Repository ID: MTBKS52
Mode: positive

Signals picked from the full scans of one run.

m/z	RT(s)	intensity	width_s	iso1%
212.169	221	9.1e0	3	-
114.976	222	1.7e1	2	-
406.164	222	2.1e1	3	-
655.198	222	2.1e1	2	-
317.227	222	9.9e0	3	-
401.167	223	4.3e1	3	-
743.212	223	3.6e1	2	-
744.207	223	1.0e1	5	-
111.987	224	1.4e1	7	-
112.018	224	1.2e1	17	-
186.961	224	3.0e1	18	-
110.020	224	1.1e1	21	-
145.935	225	1.4e1	5	-
111.021	226	3.3e1	28	-
407.174	226	1.7e1	11	-
265.156	227	4.8e1	4	-
675.094	227	2.4e1	3	33
603.139	228	4.6e1	6	40
1795.383	228	3.6e1	3	-
338.551	228	3.1e1	5	-
924.646	228	2.7e1	3	72
619.112	228	2.2e1	3	-
1185.275	228	2.1e1	4	-
610.110	228	1.6e1	4	-
1212.212	228	1.4e1	4	-
339.554	228	1.3e1	3	-
680.070	228	4.5e1	6	-
609.116	228	3.6e1	4	-
318.036	228	2.4e1	4	33
647.171	229	1.0e1	3	-
177.057	229	1.1e1	5	-
727.221	230	2.5e1	3	-
186.964	230	2.4e1	5	-
130.013	230	1.2e1	6	-
141.965	231	2.7e1	13	-
635.571	231	1.1e1	3	-
608.119	231	3.9e1	3	-
409.194	231	2.2e1	5	-
636.070	231	1.7e1	6	-
171.997	231	1.1e1	2	-
422.163	232	4.9e1	3	-
406.175	232	4.5e1	8	-
1199.228	232	2.2e1	4	-
587.146	233	3.2e1	3	-
618.070	233	1.8e1	3	-
406.169	234	4.1e1	3	-
725.102	234	1.0e1	4	-
723.102	234	3.8e1	3	-
209.161	235	3.9e1	3	-
667.080	235	3.7e1	4	-
114.969	235	9.1e0	6	-
660.108	236	1.1e1	4	-
447.099	236	1.7e1	3	-
334.042	236	1.1e1	4	-
515.143	237	4.2e1	3	-
158.008	237	2.5e1	15	-
787.224	237	1.4e1	2	-
332.235	237	1.2e1	3	-
640.789	237	1.2e1	3	-
186.960	238	3.2e1	14	-
728.214	238	2.7e1	2	-
158.009	238	2.6e1	4	-
102.015	239	1.0e1	7	-
169.979	239	1.2e1	10	-
337.061	240	3.4e1	4	-
610.278	241	3.3e1	4	-
652.812	242	3.9e1	3	-
653.321	242	3.5e1	5	-
272.119	242	2.8e1	2	-
127.079	242	1.4e1	2	-
130.013	242	1.4e1	3	-
117.936	242	1.0e1	5	-
156.974	242	9.6e0	3	-
661.320	243	1.0e1	2	-
145.930	243	1.0e1	9	-
433.114	243	1.2e1	5	-
1746.368	244	3.4e1	3	-
445.116	244	3.1e1	3	-
1151.307	244	3.0e1	3	-
158.009	244	2.6e1	3	-
310.043	244	2.5e1	4	-
620.097	244	1.9e1	2	32
1167.285	244	1.1e1	2	-
664.080	244	4.9e1	4	-
528.039	244	1.4e1	3	-
433.122	244	1.2e1	5	-
434.028	245	4.1e1	4	-
727.220	245	3.7e1	5	-
293.070	246	2.7e1	3	-
610.276	247	3.1e1	4	-
151.043	248	4.8e1	3	-
618.070	249	4.8e1	5	-
591.609	249	1.5e1	4	-
548.163	250	4.2e1	3	-
619.077	250	3.9e1	5	46
664.083	250	3.7e1	4	38
592.118	250	3.1e1	2	65
1182.227	250	2.6e1	4	88
158.010	250	2.4e1	4	-
445.117	250	2.1e1	2	-
